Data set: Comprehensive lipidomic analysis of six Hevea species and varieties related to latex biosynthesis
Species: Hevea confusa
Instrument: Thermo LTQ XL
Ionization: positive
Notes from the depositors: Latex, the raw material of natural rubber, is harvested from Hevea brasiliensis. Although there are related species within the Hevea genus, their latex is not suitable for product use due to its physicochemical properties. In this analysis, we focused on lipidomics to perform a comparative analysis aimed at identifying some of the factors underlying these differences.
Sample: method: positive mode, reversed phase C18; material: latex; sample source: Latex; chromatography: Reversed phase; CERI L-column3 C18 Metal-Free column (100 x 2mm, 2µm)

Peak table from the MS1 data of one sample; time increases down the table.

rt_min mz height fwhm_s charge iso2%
1.14 485.4 1.5e4 10 1 -
1.27 599.4 6.9e4 23 1 -
1.32 713.4 8.6e4 17 1 10
1.32 216.1 3.7e4 17 - -
1.32 743.4 1.3e4 13 1 -
1.32 613.4 1.2e4 13 1 -
1.38 882.6 3.4e4 17 1 18
1.45 996.6 2.1e4 15 1 24
1.65 882.6 1.0e4 15 - -
2.27 850.5 1.4e4 23 - -
2.52 567.4 1.5e4 9 1 -
2.57 617.4 1.2e4 11 1 -
2.76 415.2 1.4e5 7 1 7
2.81 281.1 1.0e5 10 1 -
2.88 415.2 2.1e5 11 1 4
2.88 437.2 1.3e4 14 - -
3.11 281.1 1.3e4 13 - -
3.12 415.2 2.3e4 11 - -
3.22 437.2 1.5e4 12 - -
3.38 415.2 1.3e4 4 1 -
3.39 437.2 1.3e4 17 - -
3.86 437.2 1.1e4 26 1 -
8.72 529.4 4.7e4 13 1 -
9.16 529.4 5.9e5 8 1 5
9.19 551.4 5.9e4 13 1 4
9.19 528.4 3.7e4 14 - -
9.21 529.4 5.1e5 9 1 6
9.24 529.4 5.0e5 4 - -
9.76 439.3 1.2e4 14 1 -
9.84 440.4 4.1e4 11 1 -
9.84 340.3 3.0e4 11 1 -
9.84 283.3 1.1e4 13 - -
10.08 1038.5 9.7e3 47 - -
10.10 1010.5 2.6e4 45 1 24
10.11 355.1 9.7e3 36 - -
10.27 532.3 1.9e4 17 1 -
10.34 531.3 5.8e4 15 1 5
10.34 263.1 4.5e4 15 1 -
10.34 397.2 1.8e4 17 1 -
10.59 381.3 1.7e4 12 - -
10.59 481.3 1.2e4 12 1 -
10.79 1258.6 4.7e4 23 1 -
11.18 453.3 1.0e4 12 1 -
11.32 282.3 3.6e4 9 1 -
11.52 381.3 3.1e4 14 - -
11.57 723.6 2.2e4 20 1 -
11.60 282.3 1.6e4 17 1 -
11.65 355.1 1.1e4 96 1 -
11.78 309.3 1.4e4 32 1 -
11.83 468.4 4.7e4 12 1 -
11.83 368.4 2.1e4 12 1 -
12.12 309.3 1.1e4 15 - -
12.41 355.1 1.1e4 108 - -
12.63 284.3 1.6e4 10 1 -
12.98 540.4 6.9e4 13 1 5
12.98 340.3 3.3e4 15 1 -
13.11 737.6 3.6e4 15 - -
13.29 699.4 1.2e4 11 1 -
13.48 751.6 1.7e4 15 1 -
13.48 697.2 9.7e3 268 - -
13.55 413.3 1.2e4 25 1 -
13.55 209.1 1.0e4 37 - -
13.60 823.6 1.0e4 13 1 -
13.63 231.2 1.4e4 17 - -
13.74 739.5 1.5e4 11 1 -
13.91 546.5 1.1e4 16 1 -
13.92 715.2 1.5e4 308 - -
14.31 355.1 1.1e4 117 1 -
14.36 1006.7 1.7e4 13 1 -
14.36 1034.7 1.2e4 15 1 -
14.47 640.5 1.0e4 11 1 -
14.82 934.6 6.1e4 17 1 20
14.82 962.7 5.9e4 17 1 26
14.82 955.6 1.9e4 14 1 -
14.95 568.5 5.6e4 16 - -
14.95 368.4 2.4e4 14 1 -
15.12 327.2 1.1e4 11 - -
15.23 765.6 2.3e4 18 1 -
15.23 424.3 2.1e4 14 - -
15.30 327.3 8.2e4 15 1 -
15.30 493.3 2.0e4 17 1 -
15.30 829.6 1.4e4 24 1 -
15.64 653.4 6.2e4 14 1 12
15.67 698.5 1.3e4 14 1 -
15.81 679.5 7.2e4 15 1 10
15.81 610.6 1.4e4 15 1 -
15.88 724.5 1.6e4 15 1 -
15.88 545.4 1.2e4 15 - -
15.88 640.6 9.5e3 13 1 -
16.05 1226.8 1.1e4 13 1 -
16.05 1254.8 1.0e4 11 1 27
16.26 841.5 9.4e3 13 - -
16.29 707.4 9.5e3 13 1 -
16.33 736.5 1.2e4 13 1 -
16.33 751.6 1.1e4 22 1 -
16.51 1138.8 1.2e4 16 1 -
16.58 963.6 4.1e4 18 1 21
16.58 355.2 1.4e4 10 - -
16.58 1166.8 9.8e3 16 1 -
16.65 782.6 3.0e4 18 1 -
16.65 958.6 2.6e4 16 1 21
16.65 575.5 1.2e4 19 - -
16.71 355.3 6.8e4 12 1 -
16.71 327.3 3.2e4 16 1 -
16.71 521.4 2.2e4 21 1 -
16.85 599.5 7.6e4 29 1 7
16.85 714.5 2.2e4 41 1 -
16.85 815.5 1.8e4 21 - -
16.85 811.6 1.0e4 17 - -
16.85 337.3 1.0e4 21 - -
16.92 719.5 3.5e4 33 1 -
16.92 741.4 1.6e4 25 1 -
16.92 697.5 1.2e4 25 1 -
16.99 638.6 3.7e4 16 1 9
17.06 681.5 5.0e4 16 1 -
17.06 497.4 2.2e4 16 1 -
17.06 668.6 1.6e4 12 - -
17.06 726.5 1.3e4 16 - -
17.13 427.3 3.1e4 16 1 -
17.13 609.3 2.9e4 16 1 11
17.26 1215.8 1.2e4 20 1 -
17.26 549.5 1.0e4 24 1 -
17.33 1210.8 1.1e5 16 1 -
17.33 1238.8 7.5e4 16 1 -
17.33 1231.7 1.7e4 16 1 -
17.40 939.6 4.5e4 16 1 -
17.40 758.6 2.0e4 16 - -
17.53 961.7 3.7e4 16 1 10
17.60 965.6 9.4e4 20 1 20
17.60 784.6 6.2e4 16 1 -
17.60 575.5 5.7e4 24 1 -
17.60 695.5 2.3e4 29 1 -
17.60 690.5 1.9e4 24 1 -
17.60 988.7 1.6e4 16 - -
17.60 981.6 1.1e4 24 - -
17.74 716.5 7.3e4 24 1 12
17.74 764.6 3.8e4 20 1 -
17.74 724.6 3.1e4 20 1 -
17.74 562.5 1.2e4 16 - -
17.74 737.4 1.1e4 24 1 -
17.81 601.5 1.6e5 28 1 10
17.81 721.5 7.7e4 24 1 11
17.81 812.6 4.6e4 16 - -
17.81 817.5 3.6e4 16 1 -
17.81 744.6 2.8e4 20 1 -
17.81 743.5 2.6e4 20 1 -
17.81 742.6 2.1e4 16 1 -
17.81 699.5 1.9e4 33 1 -
17.81 339.3 1.1e4 29 - -
17.94 586.4 5.1e4 16 1 -
18.08 355.3 3.6e4 20 1 -
18.08 468.8 2.2e4 16 - -
18.08 383.3 1.3e4 16 - -
18.08 408.8 1.1e4 29 - -
18.15 666.6 2.5e4 16 1 -
18.21 779.6 9.8e3 24 - -
18.35 941.6 3.6e4 16 1 -
18.35 760.6 2.0e4 16 - -
18.35 936.7 1.9e4 16 - -
18.42 1221.8 1.3e4 24 - -
18.42 1000.6 1.1e4 16 - -
18.49 1192.8 1.7e4 16 1 -
18.55 1194.8 1.2e5 16 - -
18.55 577.5 5.4e4 28 1 -
18.55 692.5 2.4e4 32 1 -
18.55 697.5 2.3e4 28 1 -
18.62 673.5 1.4e4 24 - -
18.62 719.5 1.2e4 40 1 -
18.69 1194.8 8.9e5 12 - -
18.69 1222.8 5.0e5 16 1 -
18.69 1196.8 3.1e5 16 1 8
18.69 967.6 2.2e5 20 1 18
18.69 962.7 1.3e5 20 1 19
18.69 1215.7 7.4e4 16 1 -
18.69 786.6 5.8e4 28 1 -
18.69 990.7 4.1e4 16 1 21
18.69 1199.8 3.6e4 16 1 -
18.69 814.6 2.8e4 16 1 -
18.69 983.6 2.7e4 20 1 16
18.69 621.5 2.0e4 16 - -
18.69 1208.8 1.6e4 16 1 -
18.69 339.3 1.4e4 28 - -
18.76 337.3 1.6e4 20 - -
18.82 746.5 2.9e4 20 1 -
18.89 603.5 1.8e5 32 1 9
18.89 723.5 9.3e4 32 1 9
18.89 718.5 8.7e4 32 1 -
18.89 745.5 3.5e4 32 1 -
18.89 701.5 2.2e4 32 1 -
18.89 819.6 1.9e4 32 1 -
18.89 739.5 1.7e4 24 1 -
18.89 761.4 1.1e4 16 1 -
19.09 792.6 1.3e4 20 1 -
19.16 427.2 3.8e4 24 1 15
19.23 427.3 3.5e4 20 1 17
19.30 746.6 1.2e4 28 - -
19.57 663.4 6.8e4 16 1 -
19.57 708.5 2.6e4 31 - -
19.57 697.2 1.0e4 211 - -
19.63 969.6 2.2e5 15 1 19
